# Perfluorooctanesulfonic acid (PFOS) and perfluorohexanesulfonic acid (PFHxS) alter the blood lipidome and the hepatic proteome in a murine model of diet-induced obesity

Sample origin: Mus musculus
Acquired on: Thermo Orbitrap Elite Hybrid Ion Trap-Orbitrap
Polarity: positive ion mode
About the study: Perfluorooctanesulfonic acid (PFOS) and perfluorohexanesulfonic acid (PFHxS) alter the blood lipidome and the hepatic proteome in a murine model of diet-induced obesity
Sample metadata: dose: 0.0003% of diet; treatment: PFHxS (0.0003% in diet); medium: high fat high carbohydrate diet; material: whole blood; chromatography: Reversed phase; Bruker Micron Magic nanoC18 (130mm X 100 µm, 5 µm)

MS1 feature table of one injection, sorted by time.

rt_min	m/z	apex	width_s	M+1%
38.83	409.383	1.1e3	43	-
38.83	769.493	1.1e3	57	-
38.83	469.136	9.1e2	36	-
38.83	650.415	8.5e2	16	-
38.83	699.056	8.3e2	24	-
38.83	487.360	8.2e2	25	-
38.83	501.107	8.0e2	27	-
38.88	762.197	5.3e3	141	-
38.88	577.125	3.3e3	123	-
38.88	924.268	2.2e3	97	-
38.88	475.072	1.2e3	13	-
38.88	437.193	8.6e2	29	-
38.91	496.200	5.6e3	23	27
38.91	767.152	3.1e3	158	-
38.91	367.336	7.8e2	10	-
38.94	667.174	2.3e3	114	62
38.94	354.651	1.2e3	57	-
38.94	539.146	8.0e2	24	-
39.00	449.097	1.5e3	24	-
39.00	355.414	1.1e3	35	-
39.00	395.352	9.6e2	23	-
39.05	399.075	1.3e3	48	-
39.05	595.154	9.2e2	16	-
39.07	380.135	3.6e3	13	-
39.07	354.682	1.2e3	21	-
39.07	733.556	7.9e2	15	-
39.10	525.179	1.9e3	36	-
39.10	413.058	1.9e3	36	-
39.10	659.286	1.5e3	29	-
39.10	387.290	1.4e3	16	-
39.10	354.609	1.2e3	34	-
39.10	354.765	1.0e3	13	-
39.10	355.528	8.8e2	9	-
39.10	375.251	8.6e2	13	-
39.10	354.619	8.2e2	17	-
39.10	462.213	7.7e2	13	-
39.12	637.304	8.9e3	34	33
39.12	599.114	4.6e3	10	37
39.12	581.241	3.4e3	30	41
39.12	365.135	3.1e3	19	-
